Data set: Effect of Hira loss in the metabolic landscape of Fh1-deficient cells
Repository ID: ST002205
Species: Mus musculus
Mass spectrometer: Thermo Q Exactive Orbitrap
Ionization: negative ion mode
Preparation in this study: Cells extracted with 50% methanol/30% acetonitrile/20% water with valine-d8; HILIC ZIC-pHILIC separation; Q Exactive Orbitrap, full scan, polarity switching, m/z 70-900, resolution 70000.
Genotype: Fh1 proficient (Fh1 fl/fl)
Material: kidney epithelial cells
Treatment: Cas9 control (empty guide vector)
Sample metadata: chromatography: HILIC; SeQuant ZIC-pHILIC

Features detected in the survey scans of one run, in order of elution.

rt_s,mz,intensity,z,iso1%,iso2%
74,795.520,7.7e5,1,45,-
74,769.504,5.2e5,1,41,-
74,793.504,5.1e5,1,45,-
74,791.489,3.5e5,1,52,-
74,817.505,3.2e5,1,48,-
74,865.504,2.9e5,1,55,-
74,843.518,2.8e5,1,50,-
74,845.535,2.4e5,1,59,-
74,767.489,2.1e5,-,-,-
74,841.504,2.1e5,1,41,-
74,717.474,2.1e5,1,69,-
74,867.516,1.7e5,1,65,-
74,847.548,1.6e5,-,-,-
74,801.573,1.3e5,-,-,-
74,759.520,1.2e5,-,-,-
74,825.567,1.0e5,-,-,-
75,883.536,8.9e5,1,53,-
75,788.550,8.1e5,1,47,-
75,760.516,7.7e5,1,40,42
75,861.552,6.8e5,1,49,-
75,786.532,6.1e5,1,44,-
75,799.552,5.1e5,1,54,-
75,857.520,4.1e5,1,48,-
75,834.527,4.1e5,1,84,-
75,743.489,3.6e5,1,54,-
75,810.531,3.0e5,-,-,-
75,719.488,2.8e5,-,-,-
75,758.500,2.5e5,-,-,-
75,732.483,2.2e5,-,-,-
75,812.547,2.2e5,1,38,-
75,808.513,1.8e5,-,-,-
75,807.505,1.7e5,-,-,-
75,881.520,1.3e5,-,-,-
75,637.368,1.2e5,-,-,-
75,806.500,1.1e5,-,-,-
75,814.562,9.7e4,-,-,-
75,765.474,9.0e4,-,-,-
76,273.128,1.2e6,2,24,-
76,421.228,1.0e6,1,24,-
76,833.521,4.5e5,-,-,-
76,489.279,3.9e5,1,25,-
76,859.536,3.9e5,1,57,-
76,118.323,2.0e5,-,-,-
76,458.258,1.2e5,-,-,-
76,784.518,1.1e5,-,-,-
76,274.126,9.2e4,-,-,-
76,832.512,8.8e4,-,-,-
76,79.956,8.6e4,-,-,-
76,457.252,8.5e4,-,-,-
77,433.142,8.0e5,1,31,-
77,750.547,7.6e5,-,-,-
77,766.538,4.4e5,1,46,-
77,465.290,3.3e5,1,31,-
77,397.228,2.9e5,-,-,-
77,536.507,2.8e5,-,-,-
77,738.509,2.7e5,1,48,-
77,365.343,2.4e5,-,-,-
77,381.233,1.8e5,-,-,-
77,355.287,1.8e5,-,-,-
77,321.211,1.6e5,-,-,-
77,272.120,1.5e5,-,-,-
77,417.147,1.4e5,-,-,-
77,178.843,1.2e5,-,-,-
77,72.827,1.2e5,-,-,-
77,409.312,1.2e5,-,-,-
77,850.562,1.2e5,-,-,-
77,653.408,1.2e5,-,-,-
77,307.196,1.2e5,-,-,-
77,824.551,1.1e5,-,-,-
77,261.114,8.8e4,-,-,-
79,599.361,5.5e5,1,39,-
79,353.201,5.1e5,1,19,-
79,720.498,4.7e5,1,40,-
79,714.510,4.3e5,1,39,-
79,435.959,3.9e5,-,-,-
79,894.589,3.2e5,1,63,-
79,279.164,2.8e5,-,-,-
79,534.491,2.7e5,1,43,-
79,337.206,2.6e5,-,-,-
79,309.281,2.3e5,-,-,-
79,892.573,2.2e5,-,-,-
79,307.265,1.4e5,-,-,-
79,426.969,1.3e5,-,-,-
79,366.347,1.1e5,-,-,-
79,700.530,1.0e5,-,-,-
79,696.498,9.4e4,-,-,-
80,297.154,1.1e6,1,15,-
80,309.173,8.6e5,-,-,-
80,327.234,5.2e5,1,23,-
80,326.234,3.7e5,-,-,-
80,279.234,3.6e5,-,-,-
80,275.169,2.8e5,-,-,-
80,840.541,2.7e5,1,55,-
80,269.249,2.6e5,-,-,-
80,329.250,2.5e5,-,-,-
80,79.956,1.8e5,-,-,-
80,74.737,1.5e5,-,-,-
80,441.254,1.3e5,-,-,-
80,475.202,1.3e5,-,-,-
80,555.274,1.1e5,-,-,-
80,698.514,1.0e5,-,-,-
80,671.419,9.1e4,-,-,-
80,686.478,8.9e4,-,-,-
81,844.573,1.1e6,1,47,-
81,253.218,9.4e5,1,19,-
81,868.573,8.3e5,1,50,-
81,842.557,7.2e5,1,43,-
81,816.542,6.2e5,1,41,-
81,870.589,5.8e5,1,48,-
81,854.593,5.1e5,1,43,-
81,509.290,4.9e5,1,29,-
81,724.530,4.8e5,1,47,28
81,776.548,4.0e5,1,44,-
81,297.244,3.9e5,-,-,-
81,866.557,3.9e5,1,60,-
81,832.573,3.8e5,-,-,-
81,751.551,3.6e5,1,48,-
81,852.577,3.6e5,1,48,-
81,241.218,3.2e5,-,-,-
81,213.056,3.1e5,-,-,-
81,299.260,3.0e5,-,-,-
81,778.525,2.8e5,1,38,-
81,303.234,2.7e5,-,-,-
81,716.526,2.6e5,-,-,-
81,698.559,2.5e5,1,54,-
81,802.560,2.4e5,1,55,-
81,305.249,2.2e5,-,-,-
81,740.526,2.1e5,-,-,-
81,313.239,1.9e5,-,-,-
81,342.229,1.8e5,-,-,-
81,88.063,1.8e5,-,-,-
81,90.954,1.7e5,-,-,-
81,91.178,1.5e5,-,-,-
81,827.563,1.4e5,-,-,-
81,688.494,1.4e5,-,-,-
81,880.608,1.3e5,-,-,-
81,379.217,1.3e5,-,-,-
81,323.130,1.3e5,-,-,-
81,303.201,1.2e5,-,-,-
81,344.245,1.2e5,-,-,-
81,295.229,9.4e4,-,-,-
82,251.096,1.1e6,-,-,-
82,764.512,9.6e5,1,54,-
82,227.202,8.7e5,1,20,-
82,804.578,6.3e5,1,46,-
82,806.556,5.0e5,1,49,-
82,379.156,4.1e5,-,-,-
82,271.229,4.1e5,-,-,-
82,742.541,3.6e5,1,51,23
82,830.593,3.3e5,-,-,-
82,872.603,3.3e5,1,38,-
82,343.322,2.5e5,-,-,-
82,269.213,2.4e5,-,-,-
82,402.136,1.7e5,-,-,-
82,814.525,1.7e5,-,-,-
82,247.171,1.6e5,-,-,-
82,267.234,1.6e5,-,-,-
82,449.137,1.5e5,-,-,-
82,373.145,1.4e5,-,-,-
82,420.147,1.4e5,-,-,-
82,238.073,1.2e5,-,-,-
82,645.452,1.1e5,-,-,-
82,699.497,1.1e5,-,-,-
83,277.145,9.2e5,1,19,-
83,349.145,4.2e5,1,31,-
83,828.577,3.8e5,1,57,-
83,357.150,3.3e5,1,33,-
83,280.953,2.7e5,-,-,-
83,415.344,2.5e5,-,-,-
83,239.130,2.4e5,-,-,-
83,310.176,2.2e5,-,-,-
83,874.619,1.6e5,-,-,-
83,213.187,1.3e5,-,-,-
83,736.532,1.3e5,-,-,-
83,125.900,1.1e5,-,-,-
83,291.161,1.1e5,-,-,-
83,248.081,1.1e5,-,-,-
83,391.156,1.1e5,-,-,-
83,823.582,1.0e5,-,-,-
84,93.035,1.1e6,-,-,-
84,597.306,9.6e5,1,26,-
84,778.562,8.9e5,1,45,-
84,168.990,7.5e5,-,-,-
84,404.151,7.5e5,1,25,-
84,421.242,6.3e5,1,31,-
84,766.526,5.8e5,1,34,-
84,315.291,5.7e5,1,20,-
84,764.565,5.3e5,-,-,-
84,341.307,5.2e5,-,-,-
84,211.134,5.0e5,-,-,-
84,621.306,4.9e5,1,47,-
84,389.328,4.8e5,-,-,-
84,599.323,3.7e5,1,36,-
84,295.134,3.4e5,-,-,-
84,221.155,3.2e5,-,-,-
84,212.980,2.6e5,-,-,-
84,552.275,2.5e5,-,-,-
84,826.561,2.5e5,-,-,-
84,236.106,2.5e5,-,-,-
84,804.541,2.4e5,1,58,-
